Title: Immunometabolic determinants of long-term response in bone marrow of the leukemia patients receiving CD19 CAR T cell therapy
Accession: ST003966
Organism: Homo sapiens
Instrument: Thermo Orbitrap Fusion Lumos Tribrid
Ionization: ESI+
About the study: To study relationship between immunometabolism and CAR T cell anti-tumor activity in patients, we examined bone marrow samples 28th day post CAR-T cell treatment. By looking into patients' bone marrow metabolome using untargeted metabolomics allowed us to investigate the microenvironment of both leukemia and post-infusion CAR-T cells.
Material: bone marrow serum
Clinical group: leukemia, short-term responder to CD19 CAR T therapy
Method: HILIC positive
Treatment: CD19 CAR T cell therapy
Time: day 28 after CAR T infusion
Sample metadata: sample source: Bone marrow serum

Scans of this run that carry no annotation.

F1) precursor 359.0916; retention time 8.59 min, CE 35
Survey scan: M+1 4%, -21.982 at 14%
191.0401 100
173.0296 6
150.0134 3
62.9815 1
217.1021 1
178.1264 1
192.0432 1
174.9932 1
132.9902 1
118.0958 1

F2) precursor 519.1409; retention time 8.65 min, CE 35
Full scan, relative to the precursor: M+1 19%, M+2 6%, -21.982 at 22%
177.0242 100
159.9977 7
159.0137 3

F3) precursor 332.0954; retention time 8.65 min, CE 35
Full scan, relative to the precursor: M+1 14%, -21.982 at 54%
314.0847 100
332.0944 94
177.0239 74
178.0278 51
112.8469 44
246.7520 44
70.9278 44
51.0609 43
75.0388 42
307.8185 41
140.1711 41
84.9399 37

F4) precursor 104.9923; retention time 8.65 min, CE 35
64.0156 100
60.0806 86
95.0489 78
45.0334 63
58.0650 61
44.0493 49
93.8794 43
77.0383 42
53.0470 37

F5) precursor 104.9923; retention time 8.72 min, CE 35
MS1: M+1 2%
58.0650 100
60.0807 86
64.0157 85
95.0491 79
44.0494 58

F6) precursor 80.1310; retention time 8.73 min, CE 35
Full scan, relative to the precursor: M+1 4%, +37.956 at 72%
62.0884 100
44.0462 37
60.0743 20
42.0416 8
48.0744 6
63.9878 5
61.0917 5

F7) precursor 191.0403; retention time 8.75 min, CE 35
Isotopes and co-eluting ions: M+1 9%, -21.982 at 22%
191.0398 100
62.9815 66
45.0334 52
173.0294 44

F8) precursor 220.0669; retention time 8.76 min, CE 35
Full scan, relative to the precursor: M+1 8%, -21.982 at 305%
72.0440 100
149.0954 97
87.9766 86
177.0602 79
121.0643 53
65.0791 35
172.8516 30

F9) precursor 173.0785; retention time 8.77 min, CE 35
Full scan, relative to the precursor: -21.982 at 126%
173.0779 100
86.0961 59
98.9840 36
130.0608 36
62.0043 34

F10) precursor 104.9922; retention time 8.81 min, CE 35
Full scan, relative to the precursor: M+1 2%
44.0493 100
60.0805 91
58.0649 83
45.0334 31
64.0154 31
65.0974 25

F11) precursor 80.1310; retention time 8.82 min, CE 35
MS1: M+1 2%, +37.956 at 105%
62.0884 100
44.0462 40
60.0743 25
42.0416 12
61.0917 11
58.0697 7
55.0142 6
55.0235 6
60.0758 5
51.0034 5
56.0085 5

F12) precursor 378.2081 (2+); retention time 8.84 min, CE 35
70.0648 100
328.6733 68
72.0805 42
329.1747 32
559.2864 26
169.1330 25
197.1279 17
333.1919 16
227.1021 15
159.0911 15
199.1072 13
378.2069 12
84.0804 11
98.0597 9
288.1709 8
560.2884 8
147.1123 7
178.2902 6
129.1018 6
258.0753 6
130.0858 6
170.0596 5
324.1546 4
130.0648 4
657.3453 4
413.1815 4
71.0681 3
656.3408 3

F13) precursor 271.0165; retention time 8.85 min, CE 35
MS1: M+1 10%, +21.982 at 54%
103.0126 100
147.0023 92
168.9846 22
62.9814 14
64.9046 11
142.9910 11
139.9221 9
101.8695 9
49.0759 9

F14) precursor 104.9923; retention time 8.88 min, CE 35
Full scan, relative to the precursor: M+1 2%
58.0649 100
44.0493 91
60.0806 77
64.0156 57
95.0489 45
45.9640 27

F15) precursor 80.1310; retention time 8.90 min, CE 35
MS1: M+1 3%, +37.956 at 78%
62.0884 100
44.0462 32
60.0743 28
42.0416 8
61.0916 6
48.0744 6
61.0118 5

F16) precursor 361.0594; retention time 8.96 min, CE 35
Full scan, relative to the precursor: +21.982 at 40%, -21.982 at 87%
170.0015 100
214.0056 44
164.9295 22
170.9856 18
156.9814 13
167.9861 11
198.0078 10
286.9669 7
94.9043 7
161.0011 6
92.9662 6
71.9754 6
92.0033 5

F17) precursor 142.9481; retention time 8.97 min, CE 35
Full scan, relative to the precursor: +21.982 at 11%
61.0281 100
43.0176 83
125.0704 53
42.0337 52
84.0806 45
97.0758 42
56.0492 42
84.0440 36
68.9892 33
81.0444 30
48.0534 27

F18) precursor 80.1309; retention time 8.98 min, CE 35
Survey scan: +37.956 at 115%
62.0884 100
44.0462 43
60.0743 32
42.0416 12
61.0917 7
61.9873 6
60.0031 5

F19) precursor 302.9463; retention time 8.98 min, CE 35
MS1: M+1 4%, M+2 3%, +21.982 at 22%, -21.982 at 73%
204.9690 100
302.9463 21
120.9658 17
222.9798 5
251.3077 4
195.0743 4
111.0497 3
49.0782 3
50.0311 3
58.9771 3
53.9881 2

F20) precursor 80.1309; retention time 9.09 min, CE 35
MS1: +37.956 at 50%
62.0884 100
44.0462 36
60.0743 27
42.0416 7
61.0918 7
72.1048 6
64.9373 5
48.0745 5
48.9207 5

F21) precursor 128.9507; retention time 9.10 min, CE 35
83.0600 100
84.0804 98
82.0521 82
112.0990 76
56.0492 65
44.0493 62
111.0548 52
55.0542 41

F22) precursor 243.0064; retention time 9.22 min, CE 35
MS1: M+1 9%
98.9838 100
110.0709 100
113.9999 75
113.9632 72
218.8072 56
158.0242 47
51.0646 47
159.9687 46
46.0622 46
102.0768 43
63.9130 42
74.0241 42

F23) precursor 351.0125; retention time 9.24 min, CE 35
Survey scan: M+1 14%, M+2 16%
112.0991 100
235.0380 72
217.0275 70
201.0438 69
161.0013 65
351.0127 64
188.9962 49
163.9644 46
142.9908 39
307.0230 37
119.9748 32
176.0250 32
263.0327 32
171.0220 31
173.0123 29
189.0326 28
209.9701 27
165.9801 26
175.0169 25
220.0152 22
175.9759 20
191.9592 20
164.9724 20
170.9968 19
158.0143 19
187.0282 19
248.0094 19
146.9617 17

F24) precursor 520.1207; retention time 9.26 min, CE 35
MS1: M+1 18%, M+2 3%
175.1189 100
116.0705 6
60.0555 5
70.0650 4
158.0923 3
130.0974 3

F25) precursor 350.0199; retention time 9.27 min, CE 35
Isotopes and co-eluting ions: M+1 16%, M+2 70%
112.0990 100
190.0508 92
227.2002 72
113.1024 47
55.0632 36
350.0209 36
173.0374 36
113.1068 35
200.0526 35
237.8555 34
147.0087 34
209.9705 33
105.1261 32
103.9641 32
53.0210 31
56.0177 31
102.9488 30
111.0917 30
70.0649 29

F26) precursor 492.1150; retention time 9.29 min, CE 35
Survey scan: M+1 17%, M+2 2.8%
147.1124 100
130.0859 55
84.0805 30
129.1019 3

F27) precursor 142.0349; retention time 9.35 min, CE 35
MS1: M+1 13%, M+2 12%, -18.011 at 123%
44.0493 100
50.2646 10
98.7061 10
43.8380 9
82.2332 9
52.2962 9
68.5289 9
92.2050 8
57.3763 8
106.9516 8
100.7310 8
83.2168 7
75.5386 7
97.7278 7
55.9975 7
106.5981 7

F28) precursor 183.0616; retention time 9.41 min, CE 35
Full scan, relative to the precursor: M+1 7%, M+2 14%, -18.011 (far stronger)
119.0185 100
101.0080 98
142.0345 78
124.0239 27
160.0450 23
82.9975 17
40.9871 13
118.0345 12
100.0240 8
42.0336 7
59.9300 6
137.0290 6
165.0504 6
100.9712 4
100.9792 3
83.0855 2
58.9606 2
133.8525 2
63.9786 2

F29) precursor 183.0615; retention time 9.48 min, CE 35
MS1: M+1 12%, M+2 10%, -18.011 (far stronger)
101.0080 100
119.0185 76
142.0345 73
124.0239 27
160.0450 20
82.9975 17
40.9871 14
100.0240 10
118.0345 9
100.9711 8
59.9300 7
42.0336 7
100.9793 5
137.0289 5
58.9606 5
56.9646 4
165.0509 3
82.0133 3
134.0771 3
98.9507 3
172.8622 2
140.0733 2
146.9537 2
61.0064 2
59.9316 2

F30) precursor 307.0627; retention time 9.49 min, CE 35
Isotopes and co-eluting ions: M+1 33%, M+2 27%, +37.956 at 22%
261.0300 100
243.0194 66
219.0195 30
177.0090 21
101.0080 20
201.0089 17
119.0185 14
158.9983 12
225.0089 8
266.0352 5
284.0460 4
217.0402 4
140.9878 4
182.9984 3
82.9974 2
262.0307 2
122.9773 1

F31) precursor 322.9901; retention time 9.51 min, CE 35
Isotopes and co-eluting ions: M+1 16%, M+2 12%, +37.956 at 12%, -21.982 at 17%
98.9750 100
116.9855 27
258.9972 22
277.0077 7
240.9866 7
134.9960 4
140.0015 3
56.9645 2

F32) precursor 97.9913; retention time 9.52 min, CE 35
56.9645 100
56.0493 69
70.0649 60
42.0336 51
43.0176 33
54.0337 33
68.0644 26
44.9832 25

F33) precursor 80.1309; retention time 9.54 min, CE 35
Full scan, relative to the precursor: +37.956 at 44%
62.0884 100
44.0462 37
60.0743 29
48.0745 7
42.0416 7

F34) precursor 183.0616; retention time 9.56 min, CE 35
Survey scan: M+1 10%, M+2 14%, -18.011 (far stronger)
101.0080 100
119.0185 76
142.0345 57
100.9710 27
124.0239 25
82.9975 23
160.0449 14
40.9870 13
100.9793 11
58.9606 10
118.0345 9
100.0240 8
42.0337 7
165.0501 6
99.9786 5
56.9646 5
118.9818 5
59.9299 4
101.9950 4
98.9749 4
47.0137 4
70.9766 4
137.1529 3
48.0115 3
74.9727 3

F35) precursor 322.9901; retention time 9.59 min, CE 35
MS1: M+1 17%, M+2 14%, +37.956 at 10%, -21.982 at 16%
98.9748 100
116.9853 27
258.9971 24
277.0076 8
240.9865 7
134.9959 4
140.0013 3
56.9644 2

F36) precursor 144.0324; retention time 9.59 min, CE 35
81.0694 100
60.9574 91
64.9867 73
53.0381 60

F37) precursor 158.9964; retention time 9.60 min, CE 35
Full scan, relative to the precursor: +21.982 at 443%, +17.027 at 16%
72.0805 100
131.1176 72
58.0651 65
88.0756 58
56.9646 55
98.9748 41
55.0540 36
70.0648 36
84.0764 34
79.9537 34
50.0098 29
40.9128 28

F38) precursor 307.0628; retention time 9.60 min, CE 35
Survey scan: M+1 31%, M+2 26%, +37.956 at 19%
261.0299 100
243.0195 64
219.0196 23
177.0090 22
101.0080 16
201.0090 15
119.0186 12
158.9984 10
284.0459 6
182.9987 5
225.0085 5
266.0351 5
140.9880 4
217.0403 4
262.0325 3
82.9975 2
134.9975 2
242.0353 2
154.9475 2
167.9892 2
243.9736 2
69.0385 2

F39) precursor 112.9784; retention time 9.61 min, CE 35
71.9516 100
44.0494 79
95.0602 77
56.0494 56
70.0648 54
42.0336 51
69.0333 50
68.0491 49
77.0812 49
44.9807 40
67.8908 37

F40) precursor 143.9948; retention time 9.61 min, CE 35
96.7766 100
123.8026 95
81.0696 86
54.5767 78
60.9574 77
68.8170 73
45.8471 73
67.5813 72
66.6084 71
50.5004 70
64.9723 69
66.8530 66
67.3989 66
45.8117 65
57.2837 64

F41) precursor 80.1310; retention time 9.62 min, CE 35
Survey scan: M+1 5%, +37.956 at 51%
62.0884 100
44.0462 25
60.0743 24
42.0416 13
62.9087 6

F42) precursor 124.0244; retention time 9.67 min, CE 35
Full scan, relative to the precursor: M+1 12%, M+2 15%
42.0336 100
83.0600 52
55.0540 12
60.9591 10

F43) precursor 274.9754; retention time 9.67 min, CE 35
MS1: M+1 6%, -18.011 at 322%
88.0755 100
57.0698 80
98.9749 79
145.8746 69
206.1383 68
106.9296 68
223.8736 65
68.0940 64
207.9951 61

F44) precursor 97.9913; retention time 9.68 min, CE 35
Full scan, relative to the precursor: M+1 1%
56.9645 100
70.0650 15
42.0337 9
79.0737 8

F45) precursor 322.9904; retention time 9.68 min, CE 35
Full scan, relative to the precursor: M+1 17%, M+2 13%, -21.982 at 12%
98.9750 100
116.9855 27
258.9970 22
277.0074 8
240.9864 6
134.9960 5
56.9645 2
140.0013 2
282.0131 1

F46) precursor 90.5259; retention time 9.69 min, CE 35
44.0493 100
72.0805 10
42.0337 6
78.0774 6

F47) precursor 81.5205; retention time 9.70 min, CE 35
55.5583 100
52.9700 96
53.7340 90
70.8555 78

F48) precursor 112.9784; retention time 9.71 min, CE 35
44.0493 100
71.9516 93
95.0601 52
67.8894 50
41.0385 48
42.0572 44
68.0409 43
65.0734 42

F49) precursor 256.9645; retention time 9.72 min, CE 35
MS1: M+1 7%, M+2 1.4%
45.0333 100
89.0592 73
133.0856 39
98.9750 31
178.9206 31
137.0633 29

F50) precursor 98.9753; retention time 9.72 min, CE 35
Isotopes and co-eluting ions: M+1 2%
56.9645 100
55.0540 69
43.0177 54
42.0337 49
82.0650 42
78.9915 28
61.9190 25

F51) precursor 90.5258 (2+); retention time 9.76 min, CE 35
44.0493 100
178.2905 14
50.7251 10
72.0806 9
71.4001 8
119.5047 7
49.1509 7
92.3065 7
58.3117 6
96.2469 6
114.3640 6
73.6760 6
47.3820 6
96.5931 6
129.5224 6
131.4346 6
67.1218 5
63.9165 5
